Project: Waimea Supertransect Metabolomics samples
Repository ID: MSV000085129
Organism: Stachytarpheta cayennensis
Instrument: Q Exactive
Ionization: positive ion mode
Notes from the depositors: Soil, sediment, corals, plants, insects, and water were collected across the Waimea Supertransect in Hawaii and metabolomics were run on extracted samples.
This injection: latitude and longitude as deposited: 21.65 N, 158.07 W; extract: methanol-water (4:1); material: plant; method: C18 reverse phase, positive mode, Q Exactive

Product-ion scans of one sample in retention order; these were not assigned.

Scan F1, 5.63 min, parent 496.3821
| Product m/z | relative abundance |
| :-: | :-: |
| 86.097 | 8 |
| 104.108 | 2 |
| 109.005 | 3 |
| 125.000 | 4 |
| 150.068 | 8 |
| 168.079 | 100 |
| 184.074 | 64 |
| 224.104 | 1 |
| 478.367 | 12 |
| 496.377 | 64 |

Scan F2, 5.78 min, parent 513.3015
| Product m/z | relative abundance |
| :-: | :-: |
| 83.086 | 3 |
| 85.102 | 3 |
| 95.086 | 5 |
| 98.985 | 2 |
| 109.102 | 3 |
| 121.069 | 3 |
| 123.117 | 2 |
| 139.016 | 35 |
| 177.031 | 6 |
| 201.035 | 3 |
| 213.052 | 5 |
| 313.274 | 100 |
| 433.271 | 16 |
| 513.300 | 3 |

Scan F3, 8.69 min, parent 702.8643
| Product m/z | relative abundance |
| :-: | :-: |
| 90.977 | 42 |
| 135.087 | 2 |
| 158.964 | 50 |
| 226.952 | 100 |
| 254.283 | 2 |
| 294.940 | 4 |
| 310.020 | 2 |
| 362.926 | 18 |
| 372.138 | 2 |
| 430.914 | 3 |
| 446.307 | 2 |

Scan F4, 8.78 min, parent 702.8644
| Product m/z | relative abundance |
| :-: | :-: |
| 90.977 | 39 |
| 107.006 | 2 |
| 158.964 | 49 |
| 161.139 | 2 |
| 226.952 | 100 |
| 294.940 | 5 |
| 309.982 | 2 |
| 310.018 | 2 |
| 342.036 | 2 |
| 362.927 | 22 |
| 430.913 | 2 |
| 661.301 | 2 |
| 689.323 | 2 |

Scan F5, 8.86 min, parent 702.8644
| Product m/z | relative abundance |
| :-: | :-: |
| 90.977 | 41 |
| 158.964 | 52 |
| 160.204 | 1 |
| 226.952 | 100 |
| 294.940 | 3 |
| 310.024 | 2 |
| 322.055 | 1 |
| 335.993 | 1 |
| 362.926 | 15 |
| 430.910 | 4 |
| 440.481 | 1 |
| 564.208 | 1 |
| 631.537 | 2 |

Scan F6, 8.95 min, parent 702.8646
| Product m/z | relative abundance |
| :-: | :-: |
| 90.977 | 43 |
| 158.964 | 53 |
| 226.952 | 100 |
| 294.940 | 5 |
| 362.927 | 18 |
| 430.916 | 5 |
| 451.497 | 2 |
| 614.994 | 2 |

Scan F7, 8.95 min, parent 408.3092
| Product m/z | relative abundance |
| :-: | :-: |
| 81.019 | 88 |
| 94.027 | 38 |
| 108.042 | 14 |
| 122.058 | 9 |
| 136.074 | 10 |
| 150.089 | 16 |
| 164.105 | 22 |
| 178.120 | 20 |
| 192.136 | 17 |
| 206.152 | 18 |
| 221.175 | 26 |
| 248.164 | 9 |
| 250.178 | 100 |
| 266.173 | 31 |

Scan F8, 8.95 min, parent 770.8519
| Product m/z | relative abundance |
| :-: | :-: |
| 79.078 | 2 |
| 90.977 | 36 |
| 158.964 | 48 |
| 214.161 | 2 |
| 226.952 | 100 |
| 276.152 | 2 |
| 294.939 | 4 |
| 343.808 | 2 |
| 362.927 | 19 |
| 430.915 | 10 |
| 508.037 | 2 |
| 541.251 | 2 |
| 759.653 | 3 |

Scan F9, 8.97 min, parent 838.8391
| Product m/z | relative abundance |
| :-: | :-: |
| 90.977 | 27 |
| 158.964 | 47 |
| 226.952 | 100 |
| 294.939 | 6 |
| 310.045 | 2 |
| 319.228 | 2 |
| 362.927 | 14 |
| 430.915 | 13 |

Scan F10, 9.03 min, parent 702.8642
| Product m/z | relative abundance |
| :-: | :-: |
| 90.977 | 38 |
| 125.127 | 1 |
| 158.964 | 50 |
| 214.027 | 1 |
| 225.107 | 1 |
| 226.952 | 100 |
| 294.941 | 5 |
| 310.044 | 2 |
| 362.926 | 20 |
| 430.915 | 3 |
| 649.458 | 1 |
| 671.329 | 1 |

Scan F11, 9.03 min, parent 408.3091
| Product m/z | relative abundance |
| :-: | :-: |
| 81.019 | 82 |
| 94.027 | 31 |
| 108.043 | 7 |
| 136.074 | 8 |
| 150.090 | 11 |
| 164.105 | 11 |
| 178.121 | 16 |
| 192.136 | 11 |
| 206.152 | 12 |
| 221.175 | 19 |
| 236.162 | 11 |
| 248.164 | 9 |
| 250.178 | 100 |
| 266.173 | 25 |

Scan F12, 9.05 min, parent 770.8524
| Product m/z | relative abundance |
| :-: | :-: |
| 76.045 | 2 |
| 90.977 | 35 |
| 158.964 | 48 |
| 226.952 | 100 |
| 239.023 | 3 |
| 265.280 | 2 |
| 275.060 | 2 |
| 280.847 | 2 |
| 294.940 | 2 |
| 349.241 | 2 |
| 362.927 | 18 |
| 430.914 | 11 |

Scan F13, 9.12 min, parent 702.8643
| Product m/z | relative abundance |
| :-: | :-: |
| 90.977 | 39 |
| 158.964 | 49 |
| 226.952 | 100 |
| 272.336 | 1 |
| 294.940 | 4 |
| 310.046 | 2 |
| 310.077 | 1 |
| 362.926 | 18 |
| 417.372 | 1 |
| 430.912 | 3 |
| 668.582 | 1 |
| 676.776 | 1 |

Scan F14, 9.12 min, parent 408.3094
| Product m/z | relative abundance |
| :-: | :-: |
| 81.019 | 86 |
| 94.027 | 35 |
| 108.043 | 11 |
| 122.058 | 9 |
| 136.074 | 14 |
| 150.089 | 15 |
| 164.105 | 23 |
| 178.121 | 24 |
| 192.136 | 22 |
| 206.152 | 16 |
| 221.175 | 33 |
| 248.163 | 12 |
| 250.178 | 100 |
| 266.173 | 23 |

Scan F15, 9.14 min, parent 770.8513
| Product m/z | relative abundance |
| :-: | :-: |
| 90.977 | 33 |
| 158.964 | 55 |
| 226.952 | 100 |
| 249.996 | 2 |
| 294.942 | 3 |
| 312.053 | 2 |
| 362.927 | 16 |
| 430.915 | 10 |
| 489.797 | 2 |

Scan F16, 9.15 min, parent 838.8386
| Product m/z | relative abundance |
| :-: | :-: |
| 90.977 | 26 |
| 124.989 | 2 |
| 158.964 | 40 |
| 226.952 | 100 |
| 233.083 | 2 |
| 294.940 | 3 |
| 362.926 | 21 |
| 430.915 | 14 |

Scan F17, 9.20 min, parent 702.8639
| Product m/z | relative abundance |
| :-: | :-: |
| 90.977 | 41 |
| 158.964 | 54 |
| 226.952 | 100 |
| 294.941 | 4 |
| 310.046 | 1 |
| 362.927 | 14 |
| 416.112 | 1 |
| 430.916 | 4 |

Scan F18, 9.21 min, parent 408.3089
| Product m/z | relative abundance |
| :-: | :-: |
| 81.019 | 100 |
| 94.027 | 40 |
| 122.058 | 9 |
| 136.074 | 13 |
| 150.089 | 15 |
| 164.105 | 16 |
| 178.121 | 19 |
| 192.136 | 10 |
| 206.152 | 19 |
| 221.176 | 31 |
| 236.163 | 11 |
| 248.163 | 10 |
| 250.178 | 93 |
| 266.173 | 22 |

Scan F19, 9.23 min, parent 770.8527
| Product m/z | relative abundance |
| :-: | :-: |
| 82.065 | 1 |
| 90.977 | 36 |
| 158.964 | 49 |
| 184.074 | 3 |
| 226.952 | 100 |
| 294.940 | 3 |
| 310.017 | 2 |
| 310.049 | 2 |
| 362.927 | 19 |
| 430.913 | 11 |

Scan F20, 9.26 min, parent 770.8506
| Product m/z | relative abundance |
| :-: | :-: |
| 90.977 | 38 |
| 151.947 | 2 |
| 158.964 | 42 |
| 208.774 | 1 |
| 226.952 | 100 |
| 240.260 | 2 |
| 265.836 | 2 |
| 294.939 | 4 |
| 310.011 | 2 |
| 310.043 | 2 |
| 362.926 | 17 |
| 430.914 | 7 |
| 520.659 | 2 |
| 599.841 | 2 |

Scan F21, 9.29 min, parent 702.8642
| Product m/z | relative abundance |
| :-: | :-: |
| 90.977 | 42 |
| 123.847 | 1 |
| 158.964 | 52 |
| 226.952 | 100 |
| 294.939 | 4 |
| 310.061 | 1 |
| 362.926 | 19 |
| 430.914 | 5 |

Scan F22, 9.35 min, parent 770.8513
| Product m/z | relative abundance |
| :-: | :-: |
| 90.977 | 42 |
| 122.908 | 2 |
| 158.964 | 46 |
| 226.952 | 100 |
| 294.940 | 5 |
| 310.025 | 2 |
| 310.060 | 2 |
| 362.927 | 18 |
| 430.916 | 10 |
| 498.909 | 2 |
| 681.874 | 2 |

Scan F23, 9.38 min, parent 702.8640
| Product m/z | relative abundance |
| :-: | :-: |
| 90.977 | 40 |
| 158.964 | 52 |
| 226.952 | 100 |
| 294.939 | 4 |
| 310.062 | 1 |
| 362.927 | 18 |
| 411.840 | 1 |
| 430.914 | 6 |

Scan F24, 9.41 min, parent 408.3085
| Product m/z | relative abundance |
| :-: | :-: |
| 81.019 | 90 |
| 94.027 | 40 |
| 108.043 | 14 |
| 122.059 | 11 |
| 136.074 | 11 |
| 150.090 | 18 |
| 164.105 | 11 |
| 178.122 | 17 |
| 192.137 | 16 |
| 206.153 | 14 |
| 221.176 | 25 |
| 248.162 | 11 |
| 250.178 | 100 |
| 266.173 | 16 |

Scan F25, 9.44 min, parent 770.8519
| Product m/z | relative abundance |
| :-: | :-: |
| 90.977 | 39 |
| 158.964 | 49 |
| 226.952 | 100 |
| 294.939 | 3 |
| 299.094 | 1 |
| 310.036 | 2 |
| 310.067 | 2 |
| 347.318 | 1 |
| 362.926 | 22 |
| 395.131 | 1 |
| 407.130 | 1 |
| 430.913 | 11 |
| 435.949 | 2 |

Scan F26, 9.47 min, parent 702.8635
| Product m/z | relative abundance |
| :-: | :-: |
| 90.977 | 36 |
| 158.964 | 50 |
| 226.952 | 100 |
| 294.939 | 5 |
| 362.926 | 15 |
| 430.913 | 5 |

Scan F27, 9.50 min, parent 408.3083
| Product m/z | relative abundance |
| :-: | :-: |
| 81.019 | 100 |
| 94.027 | 36 |
| 108.043 | 8 |
| 136.074 | 16 |
| 150.090 | 13 |
| 164.104 | 20 |
| 178.121 | 19 |
| 192.136 | 10 |
| 206.153 | 15 |
| 221.175 | 24 |
| 248.162 | 9 |
| 250.178 | 85 |
| 266.173 | 26 |
| 367.290 | 7 |

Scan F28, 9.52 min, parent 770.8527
| Product m/z | relative abundance |
| :-: | :-: |
| 90.977 | 39 |
| 98.036 | 1 |
| 158.964 | 52 |
| 184.017 | 1 |
| 226.952 | 100 |
| 294.939 | 4 |
| 330.267 | 1 |
| 352.692 | 1 |
| 357.159 | 1 |
| 362.927 | 20 |
| 430.913 | 9 |
| 622.977 | 1 |

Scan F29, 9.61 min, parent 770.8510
| Product m/z | relative abundance |
| :-: | :-: |
| 90.977 | 36 |
| 158.964 | 49 |
| 226.952 | 100 |
| 258.111 | 1 |
| 294.940 | 3 |
| 362.927 | 20 |
| 430.914 | 10 |

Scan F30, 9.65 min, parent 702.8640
| Product m/z | relative abundance |
| :-: | :-: |
| 90.977 | 38 |
| 158.964 | 47 |
| 226.952 | 100 |
| 294.939 | 3 |
| 362.927 | 18 |
| 430.915 | 5 |
